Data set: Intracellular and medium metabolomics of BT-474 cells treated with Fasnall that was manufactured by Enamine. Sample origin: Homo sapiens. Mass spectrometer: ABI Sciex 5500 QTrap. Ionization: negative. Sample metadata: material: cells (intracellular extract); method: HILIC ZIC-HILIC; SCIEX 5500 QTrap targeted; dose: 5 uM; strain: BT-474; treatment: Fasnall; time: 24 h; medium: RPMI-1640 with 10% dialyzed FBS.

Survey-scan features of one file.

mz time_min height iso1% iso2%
269.249 0.87 1.6e3 - -
255.230 1.41 7.7e5 - -
269.249 1.48 3.5e4 - -
253.217 1.54 1.3e5 - -
227.202 1.59 4.5e4 - -
78.960 1.61 1.2e4 - -
78.960 1.61 8.1e3 - -
93.035 1.62 3.7e5 - -
195.045 1.62 2.5e5 - -
78.960 1.62 1.3e4 - -
88.052 1.69 6.0e4 - -
78.960 2.38 4.6e2 - -
93.035 2.76 2.3e6 - -
195.045 2.76 1.6e6 - -
88.052 2.77 2.9e6 - -
59.014 2.79 8.9e5 - -
73.030 2.79 5.1e5 - -
78.960 2.79 2.2e4 - -
78.960 2.81 2.9e4 - -
78.960 2.81 2.7e4 - -
71.014 3.05 1.3e6 - -
87.009 3.07 8.6e5 - -
44.998 3.76 7.9e5 - -
78.960 3.81 7.0e2 - -
147.045 3.83 1.4e6 - -
78.960 3.87 1.1e3 - -
78.960 4.07 1.2e3 - -
78.960 4.14 1.0e3 - -
87.009 4.20 2.0e3 - -
78.960 4.25 7.4e2 - -
78.960 4.27 1.6e3 - -
78.960 4.30 2.0e3 - -
78.960 4.42 9.5e3 - -
408.011 4.42 1.2e3 - -
408.011 4.44 1.9e3 - -
78.960 4.47 7.0e2 - -
408.011 4.63 1.4e4 - -
408.011 4.68 2.3e4 - -
78.960 4.69 4.7e4 - -
408.011 4.69 2.0e4 - -
408.011 4.79 6.8e3 - -
78.960 4.89 2.3e5 - -
408.011 4.91 1.6e4 - -
78.960 4.94 3.1e5 - -
408.011 4.94 2.2e4 - -
78.960 4.96 3.2e5 - -
408.011 4.96 2.0e4 - -
78.960 5.03 2.1e5 - -
408.011 5.03 1.3e4 - -
408.011 5.10 1.3e3 - -
78.960 5.14 1.7e4 - -
87.009 5.24 2.2e4 - -
408.011 5.26 1.8e3 - -
78.960 5.34 5.5e3 - -
408.011 5.34 2.8e3 - -
408.011 5.37 3.0e3 - -
78.960 5.39 1.3e4 - -
408.011 5.43 1.3e4 - -
78.960 5.44 3.8e4 - -
408.011 5.44 2.0e4 - -
408.011 5.48 4.0e4 - -
408.011 5.51 6.1e4 - -
78.960 5.53 1.8e5 - -
78.960 5.56 2.4e5 - -
408.011 5.56 1.1e5 - -
78.960 5.60 2.7e5 - -
408.011 5.60 8.9e4 - -
79.957 5.60 1.0e3 - -
78.960 5.65 1.4e5 - -
408.011 5.65 4.9e4 - -
79.957 5.65 1.0e3 - -
78.960 5.67 8.5e4 - -
408.011 5.67 4.2e4 - -
408.011 5.71 2.6e4 - -
79.957 5.71 1.0e3 - -
78.960 5.78 1.5e4 - -
87.009 5.80 5.9e3 - -
408.011 5.81 4.7e3 - -
408.011 5.83 4.3e3 - -
78.960 5.85 8.0e3 - -
120.012 5.88 5.9e4 - -
78.960 5.92 3.3e3 - -
408.011 5.98 2.4e3 - -
78.960 6.00 2.1e3 - -
79.957 6.00 1.4e3 - -
78.960 6.08 1.3e4 - -
272.900 6.10 5.1e5 - -
88.040 6.12 2.7e5 - -
78.960 6.12 2.6e4 - -
408.011 6.12 4.5e3 - -
78.960 6.14 2.7e4 - -
78.960 6.18 1.7e4 - -
408.011 6.20 2.2e4 - -
78.960 6.24 9.2e4 - -
87.009 6.24 4.6e3 - -
88.040 6.28 4.2e6 - -
78.960 6.28 2.0e5 - -
408.011 6.28 7.7e4 - -
88.040 6.32 3.9e6 - -
408.011 6.32 1.1e5 - -
78.960 6.34 3.4e5 - -
102.056 6.36 9.5e6 - -
408.011 6.36 1.2e5 - -
128.035 6.38 3.7e6 - -
78.960 6.38 3.3e5 - -
408.011 6.38 1.2e5 - -
79.957 6.46 8.0e6 - -
78.960 6.46 1.3e5 - -
88.040 6.56 2.8e6 - -
78.960 6.56 1.7e4 - -
78.960 6.58 1.4e4 - -
88.040 6.62 4.4e6 - -
115.004 6.62 1.1e6 - -
78.960 6.62 1.1e4 - -
115.004 6.66 1.0e6 - -
87.009 6.68 6.0e3 - -
78.960 6.68 4.5e3 - -
78.960 6.68 3.1e3 - -
78.960 6.73 4.8e3 - -
78.960 6.73 3.5e3 - -
408.011 6.73 3.0e3 - -
74.007 6.73 2.2e3 - -
71.014 6.76 4.3e4 - -
73.033 6.86 3.7e4 - -
78.960 6.86 2.5e3 - -
71.014 6.89 3.0e4 - -
99.009 6.89 4.6e3 - -
78.960 6.89 3.6e3 - -
78.960 6.92 3.6e3 - -
71.014 6.94 4.2e4 - -
408.011 7.02 7.2e2 - -
71.014 7.04 4.4e4 - -
78.960 7.06 1.9e3 - -
115.004 7.12 1.8e4 - -
71.014 7.14 4.7e4 - -
74.007 7.16 4.4e4 - -
120.012 7.18 1.5e5 - -
120.012 7.20 3.3e4 - -
78.960 7.20 3.0e3 - -
408.011 7.20 1.0e3 - -
115.004 7.26 6.4e4 - -
78.960 7.26 3.9e3 - -
99.009 7.26 1.5e3 - -
408.011 7.30 1.0e3 - -
78.960 7.36 2.6e3 - -
115.004 7.45 3.5e6 - -
71.014 7.45 1.3e6 - -
71.014 7.45 2.7e5 - -
99.009 7.56 1.9e3 - -
408.011 7.56 5.7e2 - -
408.011 7.63 3.8e2 - -
78.960 7.69 2.2e3 - -
120.012 7.84 3.4e3 - -
78.960 7.88 1.1e3 - -
87.009 7.90 3.8e3 - -
78.960 7.92 1.4e3 - -
408.011 7.97 3.1e3 - -
408.011 7.99 3.6e3 - -
78.960 7.99 2.4e3 - -
426.020 8.01 1.5e3 - -
408.011 8.24 7.2e2 - -
99.009 8.54 1.6e3 - -
408.011 8.55 1.9e2 - -
78.960 8.75 7.7e2 - -
111.009 8.77 1.4e6 - -
173.009 8.79 1.1e5 - -
408.011 8.82 8.0e1 - -
131.083 12.84 3.8e6 - -
156.078 12.84 2.5e5 - -
131.083 15.23 3.6e3 - -
156.078 15.24 3.3e2 - -
